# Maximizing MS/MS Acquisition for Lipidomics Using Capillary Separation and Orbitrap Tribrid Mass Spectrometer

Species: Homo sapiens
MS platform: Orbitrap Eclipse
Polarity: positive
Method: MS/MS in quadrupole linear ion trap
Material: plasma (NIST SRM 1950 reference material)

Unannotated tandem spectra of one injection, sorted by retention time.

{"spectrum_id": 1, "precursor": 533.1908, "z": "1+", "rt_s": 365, "m_z": [72.9701, 102.0850, 148.9750, 150.1150, 166.9050, 167.9130, 220.8940, 221.2030, 222.1020, 225.0360, 226.0491, 239.0610, 240.0690, 296.1541, 299.0421, 300.1421, 335.2071, 369.9760], "rel_int": [18, 16, 24, 16, 28, 10, 27, 47, 38, 58, 37, 100, 78, 18, 49, 32, 11, 28]}

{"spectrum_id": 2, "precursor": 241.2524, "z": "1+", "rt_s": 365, "m_z": [54.9960, 56.9250, 68.9730, 71.1010, 81.0651, 82.9861, 84.9930, 90.9410, 96.9491, 100.0660, 104.9930, 148.9360, 156.9440, 182.8680, 197.1160, 213.0770, 222.9470, 223.2610], "rel_int": [23, 27, 31, 19, 19, 22, 10, 40, 18, 21, 100, 9, 21, 15, 14, 16, 12, 16]}

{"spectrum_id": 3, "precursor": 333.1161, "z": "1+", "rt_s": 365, "m_z": [81.0380, 84.1210, 90.9960, 99.0240, 123.1290, 128.9220, 135.0080, 143.0610, 166.9070, 188.9300, 196.9560, 202.0780, 208.9361, 215.0220, 215.9580, 286.8930, 304.9680, 315.2850], "rel_int": [100, 34, 41, 45, 57, 43, 72, 56, 48, 33, 32, 75, 51, 30, 28, 58, 37, 40]}

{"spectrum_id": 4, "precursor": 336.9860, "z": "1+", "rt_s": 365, "m_z": [58.0800, 64.9500, 80.9191, 82.9670, 86.9800, 91.0450, 102.0880, 123.1240, 142.0641, 143.0360, 188.9901, 200.9910, 202.1410, 218.9861, 230.9351, 250.7850, 268.9610, 270.9530], "rel_int": [26, 66, 67, 30, 29, 41, 39, 49, 67, 55, 44, 28, 31, 25, 100, 33, 63, 45]}

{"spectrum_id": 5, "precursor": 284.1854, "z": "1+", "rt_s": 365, "m_z": [54.9190, 55.9950, 56.9990, 58.0200, 80.9710, 82.9710, 84.0520, 86.0980, 87.9990, 88.9731, 102.0100, 123.0820, 142.0760, 143.0141, 145.1121, 161.1111, 202.0940, 216.0691], "rel_int": [16, 5, 4, 3, 4, 3, 10, 5, 53, 22, 3, 8, 100, 97, 4, 3, 6, 4]}

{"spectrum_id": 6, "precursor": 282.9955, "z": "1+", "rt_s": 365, "m_z": [86.0620, 88.0240, 141.9790], "rel_int": [1, 36, 100]}

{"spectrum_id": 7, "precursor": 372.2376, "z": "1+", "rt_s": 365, "m_z": [72.9970, 91.0550, 101.0851, 102.0540, 111.0390, 123.0570, 129.0170, 143.0921, 159.0840, 193.0710, 202.0440, 212.9861, 216.0990, 250.1391, 265.0370, 285.0320, 286.0991, 356.0750], "rel_int": [57, 51, 44, 57, 64, 98, 79, 95, 55, 50, 64, 34, 95, 29, 28, 36, 100, 38]}

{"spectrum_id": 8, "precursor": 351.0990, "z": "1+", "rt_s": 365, "m_z": [81.0051, 91.0260, 99.1060, 101.1201, 102.0190, 123.1090, 163.9010, 175.9331, 201.9700, 202.9980, 215.9990, 225.8750, 229.1130, 258.8661, 281.9971, 283.9761, 308.1771, 335.1141], "rel_int": [19, 14, 100, 8, 10, 6, 4, 4, 6, 3, 5, 13, 4, 6, 8, 5, 3, 4]}

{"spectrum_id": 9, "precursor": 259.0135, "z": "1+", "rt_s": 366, "m_z": [86.0461, 102.0460, 111.1130, 128.9991, 130.0120, 138.9830, 140.9600, 142.0670, 156.9750, 158.8660, 166.9860, 174.9420, 182.9720, 185.0400, 191.0960, 212.9550, 214.9671, 240.9091], "rel_int": [27, 11, 11, 27, 12, 10, 14, 11, 21, 95, 33, 14, 26, 24, 28, 46, 100, 10]}

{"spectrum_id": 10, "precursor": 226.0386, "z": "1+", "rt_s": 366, "m_z": [54.9351, 57.0220, 68.9710, 79.0011, 81.0780, 83.0440, 95.0670, 97.1080, 104.9641, 108.8910, 117.0210, 123.0880, 146.9731, 160.9660, 197.0661, 207.0070, 209.0540, 210.9401], "rel_int": [91, 5, 5, 12, 38, 3, 5, 3, 100, 2, 7, 4, 10, 2, 6, 3, 3, 3]}

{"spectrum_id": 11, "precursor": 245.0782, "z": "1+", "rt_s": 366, "m_z": [54.9170, 81.0591, 84.0691, 99.0220, 102.0540, 105.0840, 109.0950, 125.9730, 144.0580, 145.0280, 161.0081, 162.9850, 174.1150, 199.1030, 202.0301, 204.0950, 217.0561, 222.0741], "rel_int": [8, 6, 35, 18, 14, 9, 6, 14, 7, 31, 9, 12, 6, 6, 17, 100, 12, 97]}

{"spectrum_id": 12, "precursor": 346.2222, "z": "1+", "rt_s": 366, "m_z": [57.0681, 80.9700, 90.9150, 102.0940, 103.1001, 108.0001, 123.0960, 124.0150, 142.9460, 158.8720, 184.0780, 189.0171, 202.1240, 205.9631, 211.0201, 224.0100, 246.0811, 247.1080], "rel_int": [16, 33, 46, 100, 50, 12, 42, 31, 42, 26, 15, 18, 19, 16, 12, 67, 37, 79]}

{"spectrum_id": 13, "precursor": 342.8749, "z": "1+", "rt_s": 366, "m_z": [80.9780, 86.0980, 89.0111, 90.9180, 123.1160, 129.9901, 143.0890, 144.1280, 144.8391, 202.2230, 203.0340, 208.8220, 219.9950, 221.0010, 225.7640, 226.0700, 249.0870, 327.0970], "rel_int": [27, 11, 18, 60, 33, 14, 20, 51, 11, 16, 100, 12, 20, 15, 14, 19, 12, 13]}

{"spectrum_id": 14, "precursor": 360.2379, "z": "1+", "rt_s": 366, "m_z": [81.0960, 84.0400, 99.0390, 100.9401, 102.1380, 104.9740, 115.0740, 123.1270, 145.1011, 158.9790, 160.0960, 163.0811, 164.0020, 176.1161, 216.1181, 220.1010, 260.1660, 360.2411], "rel_int": [14, 11, 23, 10, 100, 6, 5, 31, 5, 33, 6, 20, 8, 8, 49, 11, 20, 73]}

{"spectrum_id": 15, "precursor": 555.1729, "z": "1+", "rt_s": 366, "m_z": [139.9621, 216.8600, 223.0660, 226.9680, 230.8110, 240.7790, 241.2510, 241.9281, 284.8910, 293.0630, 298.0180, 299.9100, 308.9221, 357.0991, 372.9240, 418.9991, 423.5050, 426.1980], "rel_int": [63, 67, 39, 40, 74, 43, 48, 99, 55, 40, 51, 57, 46, 37, 37, 52, 100, 36]}

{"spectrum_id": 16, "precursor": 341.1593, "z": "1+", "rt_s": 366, "m_z": [56.9931, 57.9930, 72.9631, 80.9781, 90.9161, 93.0030, 99.0121, 140.0501, 163.9821, 165.0050, 204.9980, 229.0120, 243.0220, 245.0180, 247.0481, 269.0320, 272.9230, 324.9830], "rel_int": [4, 4, 100, 7, 94, 3, 94, 4, 4, 6, 8, 4, 4, 4, 4, 5, 21, 52]}

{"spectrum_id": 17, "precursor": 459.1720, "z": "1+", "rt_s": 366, "m_z": [102.1340, 145.0110, 159.0280, 166.9670, 168.1020, 175.9951, 216.1030, 221.1590, 222.0370, 225.0210, 225.9750, 238.9570, 239.9950, 242.0571, 246.1270, 299.9370, 320.0970, 360.1990], "rel_int": [15, 6, 14, 5, 5, 4, 100, 5, 5, 10, 5, 6, 8, 4, 80, 6, 11, 30]}

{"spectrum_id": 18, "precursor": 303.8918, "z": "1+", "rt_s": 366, "m_z": [69.0090, 80.9510, 91.0060, 98.9171, 111.1480, 113.0720, 146.0060, 162.9010, 163.8170, 180.8110, 182.2190, 208.9480, 214.0571, 226.8740, 254.9361, 257.7200, 275.8300, 285.8631], "rel_int": [62, 31, 80, 36, 100, 33, 18, 18, 18, 18, 35, 28, 21, 20, 15, 18, 40, 24]}

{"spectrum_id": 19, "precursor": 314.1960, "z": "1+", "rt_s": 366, "m_z": [56.9930, 78.9670, 81.0461, 83.0900, 86.0040, 91.0640, 92.0201, 99.0991, 100.0710, 123.1630, 149.0200, 149.9921, 153.0081, 201.8730, 214.0750, 216.0990, 225.0421, 226.0390], "rel_int": [4, 2, 27, 2, 3, 100, 54, 9, 3, 3, 36, 28, 2, 2, 2, 7, 55, 7]}

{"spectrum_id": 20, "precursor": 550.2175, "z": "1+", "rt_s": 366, "m_z": [149.0210, 221.0160, 222.0490, 222.9100, 223.2280, 224.0450, 224.9440, 225.9620, 226.9400, 238.9630, 239.8970, 240.2381, 241.0240, 242.1180, 298.9380, 299.9571, 301.0950, 372.1341], "rel_int": [54, 60, 77, 50, 34, 52, 55, 52, 37, 100, 40, 77, 81, 47, 47, 55, 41, 44]}

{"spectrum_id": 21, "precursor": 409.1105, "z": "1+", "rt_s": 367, "m_z": [80.9770, 83.0141, 90.9060, 123.0450, 164.8340, 193.0400, 215.1340, 217.1711, 220.9320, 228.9510, 232.9511, 245.0340, 271.0330, 272.9890, 290.6870, 298.9720, 328.0100, 340.8600], "rel_int": [34, 15, 41, 29, 20, 17, 22, 17, 15, 100, 14, 26, 66, 49, 20, 15, 25, 27]}

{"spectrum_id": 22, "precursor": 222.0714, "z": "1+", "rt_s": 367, "m_z": [56.9400, 72.9501, 74.0311, 74.9880, 80.9200, 87.0470, 91.1111, 92.0650, 93.1150, 100.1040, 142.1480, 161.9810, 166.0150, 174.0031, 178.0730, 202.1600, 204.0460], "rel_int": [1, 20, 9, 1, 1, 1, 19, 10, 1, 4, 1, 1, 5, 3, 1, 3, 100]}

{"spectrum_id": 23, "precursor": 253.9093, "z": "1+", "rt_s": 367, "m_z": [73.0250, 84.9650, 87.0410, 90.8870, 100.0481, 109.0470, 111.0770, 121.0791, 139.1861, 142.0240, 173.9661, 198.0660, 210.0920, 225.7710, 226.1070, 229.0060, 231.1821, 236.0801], "rel_int": [10, 10, 10, 100, 11, 10, 10, 11, 10, 16, 14, 20, 14, 16, 19, 9, 11, 33]}

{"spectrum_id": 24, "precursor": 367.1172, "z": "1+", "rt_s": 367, "m_z": [56.9310, 58.8950, 80.9090, 82.9781, 84.9670, 90.9840, 104.9630, 123.1370, 225.9700, 231.0580, 240.9461, 243.2140, 244.0480, 248.8880, 261.9550, 270.8890, 278.8441, 298.9470], "rel_int": [2, 5, 6, 2, 11, 6, 4, 2, 50, 5, 4, 3, 100, 2, 4, 4, 2, 2]}

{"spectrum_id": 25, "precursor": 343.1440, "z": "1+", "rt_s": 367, "m_z": [56.9080, 72.9631, 80.9880, 91.0200, 98.9780, 102.0720, 104.9631, 142.9890, 144.9860, 159.1790, 163.0090, 202.0491, 215.0441, 216.0130, 217.0581, 220.0641, 274.7981, 343.1460], "rel_int": [5, 7, 31, 22, 5, 12, 7, 20, 9, 6, 15, 73, 6, 9, 5, 100, 4, 34]}

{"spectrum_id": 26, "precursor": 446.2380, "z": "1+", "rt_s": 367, "m_z": [72.9990, 74.0331, 91.0150, 99.0021, 102.1340, 149.0260, 166.9890, 168.0620, 202.0900, 203.0301, 204.1130, 225.0240, 246.1991, 326.0370, 342.2961, 358.9360, 359.2900, 359.9720], "rel_int": [30, 8, 24, 79, 15, 14, 12, 9, 11, 7, 8, 12, 9, 9, 8, 17, 8, 100]}

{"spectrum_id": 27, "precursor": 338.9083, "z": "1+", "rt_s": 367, "m_z": [80.9690, 82.9490, 91.0380, 104.9510, 134.9500, 143.0051, 144.9430, 158.8321, 172.9281, 201.9550, 203.0181, 209.1901, 221.1180, 242.9530, 270.9480, 278.9451, 293.0251, 311.0100], "rel_int": [19, 11, 64, 58, 95, 17, 9, 13, 43, 9, 93, 6, 18, 25, 100, 5, 9, 13]}

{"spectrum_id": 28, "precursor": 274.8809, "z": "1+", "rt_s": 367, "m_z": [57.0190, 64.9061, 80.9550, 90.9221, 123.0740, 135.0591, 148.9171, 170.9650, 187.1481, 197.1681, 206.9410, 215.0171, 215.9850, 216.9911, 229.0801, 232.9581, 246.9720, 256.9710], "rel_int": [10, 5, 100, 18, 12, 9, 11, 6, 7, 5, 8, 6, 6, 6, 6, 8, 13, 10]}

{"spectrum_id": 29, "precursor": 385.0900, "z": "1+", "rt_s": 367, "m_z": [81.0760, 99.0210, 102.0680, 123.0530, 148.9951, 159.9510, 166.9631, 202.0190, 221.1151, 225.0450, 227.0721, 239.0550, 243.9860, 249.0520, 295.0630, 299.0700, 313.0670, 334.7120], "rel_int": [9, 30, 35, 11, 17, 12, 13, 14, 38, 100, 16, 42, 18, 21, 16, 25, 9, 10]}

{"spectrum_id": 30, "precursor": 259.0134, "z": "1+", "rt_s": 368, "m_z": [56.9230, 80.8750, 82.9290, 91.0850, 104.9510, 111.0931, 113.0190, 113.9881, 133.0540, 135.0250, 149.0890, 155.1451, 158.8330, 161.0130, 203.0770, 217.1280, 219.1100, 243.0840], "rel_int": [11, 100, 12, 10, 13, 10, 14, 13, 12, 67, 21, 15, 22, 14, 18, 12, 26, 23]}

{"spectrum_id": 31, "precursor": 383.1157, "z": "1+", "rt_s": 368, "m_z": [80.9330, 90.9131, 126.0780, 135.0150, 157.9600, 160.1280, 174.9980, 203.0470, 216.0690, 230.9320, 234.0280, 242.0081, 246.8660, 256.8950, 259.9301, 268.9100, 286.9780, 314.9701], "rel_int": [6, 4, 25, 5, 3, 4, 4, 31, 45, 3, 4, 100, 5, 4, 23, 3, 4, 9]}

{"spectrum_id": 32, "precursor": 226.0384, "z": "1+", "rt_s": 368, "m_z": [54.9421, 72.9971, 83.0711, 84.9550, 91.0301, 121.0540, 158.9651], "rel_int": [43, 9, 22, 3, 100, 1, 2]}

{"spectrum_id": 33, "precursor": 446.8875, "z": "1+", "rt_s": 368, "m_z": [73.0441, 80.9260, 90.9980, 106.8830, 149.0490, 167.1100, 175.0130, 184.8850, 223.0130, 224.9621, 242.8470, 310.8391, 343.1580, 359.0840, 360.0940, 361.0100, 378.9501, 400.7680], "rel_int": [29, 8, 26, 11, 12, 23, 17, 12, 12, 9, 23, 26, 8, 25, 24, 100, 11, 8]}

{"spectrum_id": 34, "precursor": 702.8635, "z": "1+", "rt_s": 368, "m_z": [90.8591, 158.9171, 223.2381, 226.9250, 294.8140, 363.0651, 380.7761, 394.8780, 403.1540, 430.9180, 436.4940, 440.9900, 449.1190, 488.2430, 499.0331, 531.6700, 556.7680, 601.9200], "rel_int": [7, 21, 7, 100, 5, 8, 6, 7, 4, 14, 5, 5, 5, 5, 5, 5, 6, 5]}

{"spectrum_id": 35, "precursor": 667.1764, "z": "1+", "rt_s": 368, "m_z": [72.9010, 91.0790, 221.1461, 223.0300, 241.0700, 313.9930, 341.1330, 355.0461, 359.1270, 366.7710, 376.8740, 415.0950, 428.8570, 429.2670, 429.7320, 444.8281, 531.5081, 598.8951], "rel_int": [16, 32, 16, 16, 13, 14, 13, 13, 100, 14, 13, 15, 13, 26, 12, 14, 12, 14]}

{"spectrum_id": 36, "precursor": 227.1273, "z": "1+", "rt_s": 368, "m_z": [54.9730, 73.0400, 83.0520, 84.9140, 90.9891, 121.0610, 158.9310], "rel_int": [32, 6, 14, 3, 100, 1, 2]}

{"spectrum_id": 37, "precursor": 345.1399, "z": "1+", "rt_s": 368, "m_z": [80.9191, 82.9910, 90.9611, 140.9190, 144.0771, 163.0220, 169.0410, 188.8240, 202.9571, 204.0780, 208.9690, 216.8900, 219.1130, 222.0921, 227.0191, 276.9520, 289.0851, 327.2260], "rel_int": [6, 4, 5, 2, 1, 1, 2, 2, 2, 28, 1, 2, 1, 100, 2, 2, 1, 2]}

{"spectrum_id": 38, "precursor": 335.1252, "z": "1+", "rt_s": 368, "m_z": [80.9720, 85.1200, 90.9671, 95.1110, 102.0910, 110.1381, 123.0400, 143.0991, 148.9230, 163.9661, 168.9540, 184.0460, 200.0770, 202.0720, 212.9740, 239.8570, 244.0330, 290.2431], "rel_int": [74, 32, 48, 20, 32, 23, 27, 30, 31, 26, 30, 28, 100, 22, 22, 21, 23, 25]}

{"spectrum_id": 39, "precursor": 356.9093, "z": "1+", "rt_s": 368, "m_z": [73.0091, 80.9890, 83.9921, 90.9540, 98.9900, 102.0650, 115.0471, 123.0490, 143.1040, 158.9850, 184.0900, 202.1241, 216.1550, 220.9301, 250.1521, 286.9770, 288.9740, 324.2220], "rel_int": [12, 20, 10, 97, 14, 13, 11, 32, 82, 36, 12, 36, 82, 100, 45, 20, 28, 9]}

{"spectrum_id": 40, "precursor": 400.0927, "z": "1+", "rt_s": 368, "m_z": [56.9871, 80.9400, 86.0700, 88.0610, 102.0971, 123.0380, 166.9020, 183.1171, 184.9390, 199.1880, 200.0340, 212.9640, 214.9920, 221.1440, 240.9350, 259.0511, 277.0601, 352.2810], "rel_int": [5, 6, 9, 7, 7, 5, 8, 9, 5, 6, 6, 7, 59, 15, 33, 100, 7, 5]}

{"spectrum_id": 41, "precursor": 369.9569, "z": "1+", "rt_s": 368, "m_z": [81.0010, 90.9611, 148.9781, 149.9540, 167.0081, 168.0090, 176.0110, 202.1021, 218.0130, 233.8881, 282.1670, 284.2610, 298.1371, 299.0880, 299.9340, 301.8841, 324.8661, 328.1550], "rel_int": [18, 79, 64, 49, 78, 34, 11, 13, 26, 8, 14, 9, 10, 31, 100, 12, 11, 23]}

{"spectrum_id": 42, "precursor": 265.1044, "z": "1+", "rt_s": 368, "m_z": [56.9810, 69.0251, 81.0080, 84.0451, 85.0840, 95.0590, 99.0151, 102.0660, 123.0970, 129.0081, 135.0960, 144.9850, 158.9981, 162.9651, 184.0360, 202.1290, 205.1180, 222.9680], "rel_int": [32, 16, 82, 23, 19, 24, 70, 77, 50, 33, 22, 100, 78, 49, 16, 37, 24, 26]}

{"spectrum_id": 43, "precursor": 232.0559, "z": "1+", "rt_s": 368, "m_z": [54.9910, 85.0530, 85.9810, 90.9870, 99.0520, 142.0031, 147.9561, 149.9820, 163.8671, 174.0580, 176.1030, 193.9820, 202.0160, 204.0020, 206.0860, 214.1870, 221.9200, 230.2191], "rel_int": [18, 20, 16, 45, 13, 9, 18, 19, 8, 15, 16, 26, 9, 100, 33, 9, 11, 9]}

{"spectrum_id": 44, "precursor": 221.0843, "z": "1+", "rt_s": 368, "m_z": [57.0270, 58.9640, 72.9911, 74.0141, 74.9980, 89.0160, 90.9550, 95.1060, 105.0920, 107.0760, 121.0720, 135.0330, 144.9381, 148.9621, 176.7820, 177.1731, 205.0330, 208.9370], "rel_int": [5, 3, 26, 6, 9, 4, 24, 3, 3, 4, 3, 3, 3, 100, 3, 5, 17, 11]}

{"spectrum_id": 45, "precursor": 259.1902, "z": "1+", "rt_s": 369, "m_z": [57.0050, 80.9711, 83.0290, 85.9920, 100.9491, 111.0180, 128.9780, 129.8891, 140.9870, 142.1020, 156.9851, 158.9420, 166.9460, 182.9120, 184.9350, 191.0591, 213.1021, 215.0121], "rel_int": [9, 11, 8, 26, 9, 10, 30, 13, 8, 10, 22, 82, 31, 19, 21, 24, 32, 100]}

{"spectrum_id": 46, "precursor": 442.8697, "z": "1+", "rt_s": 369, "m_z": [72.9960, 91.0130, 149.0260, 158.8620, 166.9520, 170.9630, 184.0880, 216.1900, 221.0790, 226.9721, 238.9960, 248.9280, 281.0840, 284.9401, 298.9600, 335.7811, 355.1030, 374.8370], "rel_int": [10, 47, 21, 20, 17, 43, 6, 9, 64, 10, 100, 13, 7, 12, 19, 8, 9, 9]}

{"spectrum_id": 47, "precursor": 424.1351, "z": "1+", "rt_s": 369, "m_z": [81.1021, 83.0080, 91.0060, 99.1080, 172.0570, 202.0740, 218.8430, 257.8340, 281.3241, 288.0121, 302.1440, 306.1300, 309.9311, 324.2670, 327.7550, 328.3010, 352.1510, 364.9120], "rel_int": [7, 7, 11, 100, 4, 9, 6, 8, 5, 4, 4, 4, 10, 7, 4, 4, 4, 4]}

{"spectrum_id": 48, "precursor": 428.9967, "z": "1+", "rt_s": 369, "m_z": [72.9630, 80.9951, 90.9790, 99.0070, 104.9591, 123.1350, 143.0910, 148.9460, 166.9790, 172.9390, 208.9350, 215.9511, 225.1080, 240.9250, 322.1620, 324.9900, 340.9400, 358.9420], "rel_int": [20, 10, 34, 98, 20, 11, 19, 14, 16, 13, 37, 10, 10, 29, 9, 9, 14, 100]}

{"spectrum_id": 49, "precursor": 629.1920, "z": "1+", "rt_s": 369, "m_z": [84.0080, 102.0590, 145.1161, 158.9210, 166.1621, 184.0451, 202.1560, 220.9510, 223.0531, 246.1010, 272.1841, 288.7850, 302.2880, 328.1570, 356.9261, 385.1170, 385.4250, 529.2291], "rel_int": [20, 86, 13, 14, 13, 73, 26, 15, 17, 100, 15, 29, 13, 60, 13, 53, 46, 22]}

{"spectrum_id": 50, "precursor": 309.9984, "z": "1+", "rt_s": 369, "m_z": [57.0000, 58.9561, 81.0250, 90.9440, 101.0550, 102.0741, 105.0870, 123.0830, 124.1260, 143.1640, 144.9760, 164.0210, 202.1730, 202.9341, 216.2090, 228.0480, 241.9460, 292.0560], "rel_int": [47, 100, 68, 29, 97, 53, 31, 90, 23, 31, 23, 67, 37, 46, 23, 28, 28, 54]}

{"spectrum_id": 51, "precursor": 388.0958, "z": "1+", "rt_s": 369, "m_z": [72.9800, 89.0480, 91.0090, 101.1000, 111.0280, 123.1050, 129.0090, 144.1091, 147.0950, 163.9140, 226.1001, 227.0020, 228.0670, 267.9690, 284.9440, 297.8951, 302.0651, 354.9651], "rel_int": [16, 14, 41, 15, 65, 16, 100, 28, 57, 36, 32, 24, 23, 18, 23, 19, 16, 28]}

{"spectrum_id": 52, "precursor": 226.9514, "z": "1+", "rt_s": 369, "m_z": [54.9991, 73.0380, 83.1070, 84.9950, 90.9010, 107.0900, 108.0811, 121.0040, 158.9200], "rel_int": [20, 4, 10, 2, 100, 1, 1, 2, 2]}

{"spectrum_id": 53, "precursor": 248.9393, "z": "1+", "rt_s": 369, "m_z": [56.9811, 58.9930, 84.9921, 86.0780, 109.0471, 117.9690, 136.8320, 146.9910, 159.9130, 161.0570, 189.0470, 191.1560, 193.1351, 206.9751, 212.9671, 221.0791, 225.8930, 231.0490], "rel_int": [38, 23, 10, 13, 13, 58, 13, 17, 10, 100, 26, 36, 76, 10, 12, 23, 10, 18]}

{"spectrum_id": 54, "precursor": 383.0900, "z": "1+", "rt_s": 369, "m_z": [90.9030, 102.1320, 126.0370, 134.9970, 203.0520, 208.8960, 215.9660, 218.8831, 230.7600, 242.0350, 246.9990, 259.9040, 262.9341, 268.8621, 276.7130, 314.8540, 333.0590, 350.1880], "rel_int": [9, 4, 5, 17, 100, 5, 13, 5, 8, 31, 9, 7, 6, 8, 5, 25, 9, 4]}

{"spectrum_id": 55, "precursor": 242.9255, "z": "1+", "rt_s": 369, "m_z": [43.9151, 57.0090, 57.9981, 61.9680, 67.0240, 81.0461, 84.0601, 85.0000, 99.0150, 102.0620, 102.9481, 115.9850, 123.1121, 128.1590, 143.0491, 144.9590, 193.1351, 202.1320], "rel_int": [8, 16, 5, 13, 6, 21, 11, 12, 4, 100, 8, 5, 37, 6, 25, 12, 16, 34]}

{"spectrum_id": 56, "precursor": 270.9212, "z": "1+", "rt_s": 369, "m_z": [54.9930, 56.9591, 71.0280, 80.9430, 91.0090, 102.0710, 104.9260, 117.0350, 123.0570, 134.9550, 142.9970, 144.9190, 164.9100, 202.9070, 220.8810, 228.9110, 242.8380, 243.2200], "rel_int": [4, 11, 5, 10, 9, 6, 67, 19, 10, 100, 5, 7, 7, 16, 11, 6, 7, 5]}

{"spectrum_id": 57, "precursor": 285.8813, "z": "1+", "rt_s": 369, "m_z": [56.9170, 68.8871, 80.8860, 85.0160, 90.9990, 102.0561, 123.0730, 145.0551, 150.0200, 160.0560, 161.9740, 162.9730, 169.8820, 214.0500, 215.9410, 226.0210, 244.0770, 270.0390], "rel_int": [41, 34, 57, 78, 100, 38, 91, 35, 45, 26, 45, 47, 52, 60, 27, 48, 48, 48]}

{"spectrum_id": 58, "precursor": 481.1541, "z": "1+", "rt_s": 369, "m_z": [80.9031, 82.8691, 90.9891, 158.9031, 208.9240, 216.8290, 217.1710, 218.9750, 227.0040, 230.8560, 248.9510, 276.9020, 284.9521, 301.0370, 314.9510, 362.9070, 412.8511, 413.2290], "rel_int": [27, 42, 43, 43, 54, 78, 45, 100, 79, 44, 30, 41, 22, 69, 39, 24, 29, 51]}

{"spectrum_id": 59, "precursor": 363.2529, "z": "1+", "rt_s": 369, "m_z": [56.9320, 81.0350, 90.9960, 98.9730, 102.0451, 143.0570, 148.9830, 158.9320, 216.1321, 226.9111, 227.9431, 256.0020, 313.0221], "rel_int": [8, 1, 100, 1, 2, 2, 22, 65, 1, 9, 1, 1, 2]}

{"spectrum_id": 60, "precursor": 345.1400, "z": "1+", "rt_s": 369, "m_z": [80.9930, 82.9130, 90.9631, 102.0960, 103.0820, 123.0980, 124.1181, 142.9510, 158.9581, 206.1450, 207.0390, 211.0980, 220.9320, 224.0111, 246.0910, 247.1140, 271.2461, 278.9040], "rel_int": [65, 22, 54, 100, 37, 21, 17, 52, 19, 17, 11, 12, 13, 18, 25, 66, 10, 16]}

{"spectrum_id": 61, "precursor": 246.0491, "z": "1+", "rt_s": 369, "m_z": [55.0220, 61.9100, 68.9840, 72.9700, 98.9801, 100.9751, 115.0930, 123.0970, 145.0811, 146.0440, 161.9180, 164.0840, 188.8160, 189.1881, 202.0541, 204.0600, 205.0210, 217.9561], "rel_int": [25, 25, 51, 44, 100, 88, 86, 27, 30, 54, 45, 87, 42, 30, 23, 44, 43, 34]}

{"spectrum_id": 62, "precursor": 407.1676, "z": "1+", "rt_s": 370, "m_z": [80.9930, 90.9280, 98.9851, 102.1240, 134.9740, 144.9280, 202.9921, 221.0110, 234.1521, 243.0790, 270.9250, 287.0391, 288.7391, 292.8020, 311.0201, 334.7961, 338.7890, 339.1581], "rel_int": [10, 16, 6, 9, 100, 8, 35, 13, 6, 6, 56, 6, 8, 9, 6, 7, 7, 10]}

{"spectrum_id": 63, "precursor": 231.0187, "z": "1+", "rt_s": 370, "m_z": [64.8960, 80.9860, 84.9190, 105.0260, 115.0311, 121.0660, 147.1110, 149.0550, 157.0290, 157.9370, 158.9170, 162.8640, 166.8910, 175.1391, 185.0070, 202.9870, 211.0321, 213.0291], "rel_int": [81, 100, 36, 45, 40, 51, 43, 48, 57, 50, 52, 55, 60, 54, 72, 43, 40, 88]}

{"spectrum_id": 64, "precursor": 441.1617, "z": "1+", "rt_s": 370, "m_z": [80.9360, 91.0121, 99.0860, 140.1420, 158.9660, 168.8330, 169.1370, 170.9131, 184.1511, 236.7310, 247.0230, 261.1501, 265.1650, 304.9580, 314.8280, 315.1320, 352.1040, 353.1451], "rel_int": [7, 25, 100, 12, 15, 9, 4, 5, 9, 3, 3, 4, 3, 5, 5, 3, 53, 5]}

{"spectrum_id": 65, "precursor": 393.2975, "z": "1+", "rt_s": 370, "m_z": [81.0090, 122.8430, 143.1641, 148.8921, 158.9240, 184.0480, 193.1520, 202.1800, 215.0360, 216.0811, 265.1760, 266.8961, 272.3080, 278.0701, 287.1891, 287.7120, 324.1660, 325.9901], "rel_int": [53, 34, 71, 30, 44, 81, 32, 69, 32, 100, 32, 33, 75, 31, 48, 38, 35, 36]}

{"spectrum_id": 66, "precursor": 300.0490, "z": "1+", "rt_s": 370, "m_z": [56.9550, 57.9600, 81.0250, 84.1100, 86.1080, 99.0400, 102.1060, 112.1090, 143.0611, 145.0070, 158.9790, 176.0350, 184.1550, 193.1431, 202.1201, 216.0840, 245.0990, 250.0860], "rel_int": [6, 3, 13, 5, 100, 4, 18, 6, 21, 4, 9, 7, 4, 12, 21, 21, 4, 7]}

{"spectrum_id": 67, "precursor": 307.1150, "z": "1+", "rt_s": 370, "m_z": [80.9511, 91.0201, 99.0211, 121.0780, 145.0031, 149.1041, 159.0560, 164.1011, 165.0040, 166.0150, 168.9090, 170.9480, 186.9861, 191.0070, 202.1651, 238.9070, 248.8961, 288.9800], "rel_int": [8, 100, 5, 7, 7, 7, 6, 7, 6, 6, 9, 98, 6, 10, 8, 8, 12, 8]}

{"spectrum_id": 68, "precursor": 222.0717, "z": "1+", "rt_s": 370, "m_z": [57.0070, 68.9880, 72.9731, 74.0071, 74.9871, 92.0870, 95.0880, 97.0670, 107.0820, 121.0060, 125.0610, 135.0890, 144.9460, 148.9550, 177.0640, 205.1100, 209.0310, 210.8360], "rel_int": [3, 3, 19, 4, 10, 3, 3, 4, 3, 4, 3, 3, 3, 100, 7, 13, 7, 3]}

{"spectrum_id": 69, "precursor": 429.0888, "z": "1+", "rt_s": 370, "m_z": [56.9840, 58.0020, 69.0380, 71.0551, 80.8890, 91.0720, 121.0990, 122.0540, 139.1790, 140.1170, 185.1171, 186.0961, 203.1611, 204.1611, 214.9171, 241.0131, 346.2041, 359.9490], "rel_int": [12, 5, 4, 23, 8, 3, 15, 6, 27, 15, 28, 14, 100, 62, 4, 3, 6, 7]}

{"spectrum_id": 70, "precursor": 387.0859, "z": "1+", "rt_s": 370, "m_z": [80.9990, 91.0210, 123.1471, 134.9180, 143.0570, 149.0400, 150.9660, 191.0680, 193.1270, 202.1840, 223.0530, 224.9280, 225.2330, 227.0070, 229.1280, 241.0661, 246.2090, 300.9231], "rel_int": [40, 29, 20, 30, 47, 24, 16, 17, 29, 18, 31, 36, 25, 100, 22, 32, 19, 34]}

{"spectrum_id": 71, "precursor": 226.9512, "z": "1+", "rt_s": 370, "m_z": [54.9430, 55.9570, 56.9610, 59.8910, 64.9430, 72.9980, 83.0760, 84.0660, 86.9410, 88.0380, 90.8671, 91.8811, 98.9631, 110.0010, 128.1300, 145.1030, 200.1311, 209.9380], "rel_int": [97, 50, 15, 15, 17, 18, 38, 59, 13, 12, 100, 24, 13, 13, 9, 16, 27, 17]}

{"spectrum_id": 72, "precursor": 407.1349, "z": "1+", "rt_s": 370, "m_z": [81.1140, 82.8960, 90.9510, 99.0970, 135.0000, 144.8851, 203.0231, 218.9090, 220.8371, 227.2700, 242.9481, 270.8210, 271.2270, 288.9710, 292.8381, 302.2981, 338.7700, 378.9860], "rel_int": [10, 9, 19, 8, 100, 9, 38, 7, 16, 9, 7, 38, 24, 16, 14, 6, 23, 6]}

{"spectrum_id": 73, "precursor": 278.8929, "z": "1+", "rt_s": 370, "m_z": [56.9500, 58.0181, 59.0401, 80.8781, 83.0090, 87.0901, 90.9450, 120.9340, 123.0980, 142.9230, 148.9881, 158.9150, 166.9320, 221.0000, 236.9551], "rel_int": [11, 1, 2, 13, 2, 3, 4, 1, 1, 6, 100, 1, 1, 3, 1]}

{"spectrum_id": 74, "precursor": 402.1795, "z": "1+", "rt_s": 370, "m_z": [90.9890, 99.1250, 100.0660, 150.1730, 166.9451, 171.1100, 184.9620, 221.0370, 222.0431, 225.0260, 226.0350, 239.0750, 240.0560, 295.1410, 296.1950, 299.9810, 300.3451, 334.8940], "rel_int": [27, 100, 49, 20, 18, 46, 26, 25, 30, 67, 85, 44, 45, 20, 78, 31, 16, 16]}
